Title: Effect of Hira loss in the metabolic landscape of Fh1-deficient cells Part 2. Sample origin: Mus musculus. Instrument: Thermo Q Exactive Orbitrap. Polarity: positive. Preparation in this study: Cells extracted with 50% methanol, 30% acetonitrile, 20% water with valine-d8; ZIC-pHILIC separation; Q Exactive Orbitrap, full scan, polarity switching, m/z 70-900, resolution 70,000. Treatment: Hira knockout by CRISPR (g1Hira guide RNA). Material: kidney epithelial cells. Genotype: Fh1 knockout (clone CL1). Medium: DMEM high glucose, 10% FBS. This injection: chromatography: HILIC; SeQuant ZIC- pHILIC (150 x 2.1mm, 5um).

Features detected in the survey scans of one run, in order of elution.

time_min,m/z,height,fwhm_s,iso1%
6.23,95.060,2.8e5,167,-
6.23,171.090,2.7e5,24,-
6.23,508.347,2.2e5,16,19
6.23,109.076,1.9e5,31,-
6.23,256.165,1.4e5,21,-
6.23,380.173,1.2e5,13,-
6.25,132.102,8.8e5,28,-
6.25,364.268,5.4e5,19,-
6.25,115.095,1.5e5,10,-
6.25,200.172,1.4e5,37,-
6.25,452.137,1.4e5,11,-
6.27,212.106,4.9e5,29,-
6.27,347.170,2.0e5,28,-
6.27,246.133,1.2e5,13,-
6.32,88.076,5.2e5,8,-
6.32,116.066,2.7e5,6,-
6.34,384.180,2.2e5,39,-
6.34,147.076,1.6e5,20,-
6.36,70.065,1.0e6,6,-
6.36,117.068,2.5e5,5,-
6.38,98.984,5.1e5,8,-
6.40,160.097,3.5e5,32,-
6.40,427.154,1.6e5,23,-
6.42,88.076,5.1e5,9,-
6.42,192.074,4.9e5,29,-
6.42,163.053,4.8e5,64,-
6.42,116.104,2.8e5,8,-
6.42,203.139,2.0e5,20,-
6.48,446.065,1.9e5,28,-
6.48,394.352,1.4e5,44,-
6.50,131.081,1.1e6,21,7
6.50,116.057,4.1e5,21,-
6.50,160.034,2.1e5,24,-
6.53,90.091,5.5e5,30,-
6.53,371.122,1.5e5,16,-
6.55,117.068,6.9e5,11,-
6.55,245.149,1.3e5,23,-
6.57,498.281,4.9e5,25,30
6.57,156.102,3.5e5,21,-
6.57,138.053,1.8e5,14,-
6.57,107.070,1.6e5,6,-
6.57,428.239,1.3e5,18,-
6.59,157.097,1.2e6,26,10
6.59,116.065,6.8e5,24,-
6.59,116.059,4.9e5,9,-
6.59,309.148,4.4e5,29,19
6.59,116.061,2.9e5,15,-
6.59,116.081,2.7e5,18,-
6.59,116.080,2.1e5,10,-
6.59,462.233,1.6e5,32,-
6.59,240.095,1.4e5,6,-
6.59,122.096,1.2e5,47,-
6.61,282.119,7.9e5,24,19
6.61,116.083,6.5e5,14,-
6.61,354.202,5.9e5,29,31
6.61,116.037,5.3e5,21,-
6.61,116.077,3.2e5,13,-
6.61,116.086,2.9e5,8,-
6.63,442.071,6.2e5,28,16
6.63,518.296,5.1e5,26,31
6.63,116.106,5.0e5,5,-
6.63,231.134,3.4e5,15,-
6.63,116.053,1.3e5,20,-
6.65,118.075,9.3e5,23,6
6.65,288.203,4.0e5,47,-
6.65,116.084,3.3e5,18,-
6.65,116.079,2.9e5,18,-
6.65,116.055,2.7e5,19,-
6.65,547.072,1.6e5,32,-
6.69,146.092,1.2e5,20,-
6.71,337.983,1.3e5,34,-
6.71,335.985,1.2e5,10,-
6.74,117.068,5.4e5,9,-
6.78,150.058,1.8e5,5,-
6.80,134.081,8.9e5,8,-
6.80,98.984,4.6e5,8,-
6.80,143.081,1.5e5,30,-
6.82,157.170,2.6e5,146,-
6.82,549.070,1.5e5,33,-
6.84,116.107,1.3e5,30,-
6.86,79.021,9.7e5,30,-
6.86,118.122,1.3e5,16,-
6.88,88.076,5.5e5,13,-
6.88,98.984,4.9e5,5,-
6.95,98.984,5.5e5,16,-
6.95,342.202,2.5e5,29,-
6.95,486.281,1.4e5,22,-
6.95,370.233,1.2e5,19,-
6.99,136.062,4.0e5,32,-
7.01,276.195,4.8e5,71,-
7.01,229.155,1.4e5,38,-
7.03,88.076,5.3e5,9,-
7.03,284.099,1.9e5,20,-
7.05,136.076,1.0e6,110,-
7.05,332.185,2.3e5,59,26
7.07,122.081,1.1e6,5,-
7.07,401.195,2.6e5,18,-
7.09,423.183,1.2e6,25,16
7.09,405.201,1.2e5,25,-
7.11,315.158,7.9e5,29,14
